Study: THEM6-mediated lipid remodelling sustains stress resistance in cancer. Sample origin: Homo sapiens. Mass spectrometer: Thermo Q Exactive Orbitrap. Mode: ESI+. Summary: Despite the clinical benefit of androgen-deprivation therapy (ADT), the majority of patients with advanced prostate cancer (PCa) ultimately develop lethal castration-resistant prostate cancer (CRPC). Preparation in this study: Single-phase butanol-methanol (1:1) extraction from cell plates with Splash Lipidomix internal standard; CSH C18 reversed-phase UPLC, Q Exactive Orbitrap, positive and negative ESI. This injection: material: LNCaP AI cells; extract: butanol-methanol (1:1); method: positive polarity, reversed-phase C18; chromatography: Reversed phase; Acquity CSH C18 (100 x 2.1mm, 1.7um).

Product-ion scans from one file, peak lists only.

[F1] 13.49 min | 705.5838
# Abundant [>33%]
705.583
# Low abundance [<8%]
121.113 139.907 179.100 378.444 684.415

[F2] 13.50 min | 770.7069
# Abundant [>33%]
88.112

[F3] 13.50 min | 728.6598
# Abundant [>33%]
62.987 114.150 198.987 260.907 304.129 389.347

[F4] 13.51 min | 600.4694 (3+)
# Abundant [>33%]
386.838 404.848 415.255
# Less abundant [8-33%]
133.086 177.112
# Low abundance [<8%]
221.138 266.878 284.889 288.489 368.826 600.470 823.127

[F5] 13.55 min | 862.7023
# Abundant [>33%]
87.911 226.957 237.954 648.731 672.853

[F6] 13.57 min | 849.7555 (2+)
# Abundant [>33%]
237.080 299.061 355.069 356.071
# Less abundant [8-33%]
136.371 223.063 225.044 238.080 281.050 285.010 299.034 333.587 334.670 357.069 359.029 371.104 424.358 429.091 553.484 675.084 681.012 1063.352 1421.702 1472.366 1595.253
# Low abundance [<8%]
178.953 190.484 267.387

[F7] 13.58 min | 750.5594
# Abundant [>33%]
88.112
# Low abundance [<8%]
81.639 109.493 110.226 380.168

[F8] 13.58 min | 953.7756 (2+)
# Abundant [>33%]
285.010 299.062 355.070 356.071 359.028
# Less abundant [8-33%]
223.064 281.052 286.010 300.062 357.069 360.030 361.027 371.103 429.089
# Low abundance [<8%]
239.095 268.980 301.061 311.207 341.016 372.103 419.931 430.086 463.890 576.907 725.131 736.312 846.085 1896.661

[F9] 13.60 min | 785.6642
# Abundant [>33%]
785.659
# Less abundant [8-33%]
102.128
# Low abundance [<8%]
69.980 140.024 153.160 208.227 292.977 321.110 543.436 660.951 684.965 696.642 749.462

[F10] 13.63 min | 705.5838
# Abundant [>33%]
705.582
# Low abundance [<8%]
59.049 95.048 163.176 294.723 403.153 408.069 433.770 503.981

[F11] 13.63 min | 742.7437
# Abundant [>33%]
510.768 528.779 546.788
# Less abundant [8-33%]
60.081 131.972 142.948 174.198 408.820 426.831 448.811

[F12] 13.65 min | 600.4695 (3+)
# Abundant [>33%]
404.848 415.254
# Less abundant [8-33%]
133.086 177.112 284.889 386.838
# Low abundance [<8%]
306.867 327.203 368.827 371.225 382.869 418.366 502.825 547.286 600.464 740.947

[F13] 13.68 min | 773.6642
# Abundant [>33%]
773.657
# Less abundant [8-33%]
280.971 545.455 661.889 713.926 746.201

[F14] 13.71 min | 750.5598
# Abundant [>33%]
88.112

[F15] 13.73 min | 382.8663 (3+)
# Abundant [>33%]
164.930 266.878 284.889
# Less abundant [8-33%]
142.948 262.907
# Low abundance [<8%]
91.367 244.897 346.844 364.856 382.865

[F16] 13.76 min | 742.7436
# Abundant [>33%]
510.768 528.777 546.788
# Less abundant [8-33%]
59.050 142.948 426.830 448.807 482.509 716.250
# Low abundance [<8%]
417.743 482.435 490.968 653.648

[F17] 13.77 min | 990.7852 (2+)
# Abundant [>33%]
299.063 355.070 356.071 359.028
# Less abundant [8-33%]
223.064 285.010 300.062 357.068 360.028 429.092
# Low abundance [<8%]
140.396 167.055 225.044 239.524 281.052 281.906 286.010 341.018 356.034 371.103 372.104 383.586 415.040 430.088 514.703 579.196 716.776 1492.548

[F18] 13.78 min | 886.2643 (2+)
# Abundant [>33%]
237.079 299.062 355.070 356.070 359.027
# Less abundant [8-33%]
223.063 225.044 238.081 285.011 341.018 372.101 429.091 430.086 672.685
# Low abundance [<8%]
191.176 300.059 323.090 345.742 357.068 371.101 427.168 752.649 1116.114

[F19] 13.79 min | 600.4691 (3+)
# Abundant [>33%]
404.848
# Less abundant [8-33%]
133.086 284.889 386.836 415.255 600.470
# Low abundance [<8%]
164.930 177.112 221.139 371.229 693.701 1319.906

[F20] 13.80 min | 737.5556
# Abundant [>33%]
737.556
# Low abundance [<8%]
80.071 87.919 346.188 370.027

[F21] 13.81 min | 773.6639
# Abundant [>33%]
773.667
# Less abundant [8-33%]
73.916 87.915 505.444 541.165

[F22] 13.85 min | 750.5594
# Abundant [>33%]
88.112
# Low abundance [<8%]
627.489

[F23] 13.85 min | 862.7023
# Abundant [>33%]
60.081 69.088 550.757 568.771 648.728 698.238

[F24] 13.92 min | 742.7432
# Abundant [>33%]
510.768 528.779 546.787
# Less abundant [8-33%]
426.828
# Low abundance [<8%]
59.050 173.013 461.904 474.341 498.703 718.416

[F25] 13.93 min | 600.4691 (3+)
# Abundant [>33%]
404.847 415.254
# Less abundant [8-33%]
133.086 284.889 386.836
# Low abundance [<8%]
164.929 177.112 371.226 476.898 502.823 600.471 637.135 936.807 1531.525 1768.283

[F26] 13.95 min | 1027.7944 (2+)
# Abundant [>33%]
299.062 355.070 356.070 359.028
# Less abundant [8-33%]
225.043 285.010 300.063 341.018 357.069 360.028 361.027 371.102 429.088 430.089
# Low abundance [<8%]
223.062 239.095 268.979 281.050 286.010 287.008 301.059 355.026 372.102 373.101 415.038 431.088 445.120 639.666

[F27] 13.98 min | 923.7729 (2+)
# Abundant [>33%]
237.079 299.062 355.070 356.072 359.028
# Less abundant [8-33%]
223.064 238.080 239.075 281.051 285.011 341.017 357.070 360.028 371.102 429.090
# Low abundance [<8%]
199.001 211.734 225.042 239.096 240.820 286.011 300.065 347.439 373.091 556.553 602.200 614.673 616.687

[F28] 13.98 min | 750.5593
# Abundant [>33%]
88.112

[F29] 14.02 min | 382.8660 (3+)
# Abundant [>33%]
164.930 266.878 284.889
# Less abundant [8-33%]
142.948 262.907
# Low abundance [<8%]
91.375 244.897 346.844 364.855 382.864

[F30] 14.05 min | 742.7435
# Abundant [>33%]
528.778 546.788
# Less abundant [8-33%]
510.768
# Low abundance [<8%]
107.868 184.236 333.229 684.985
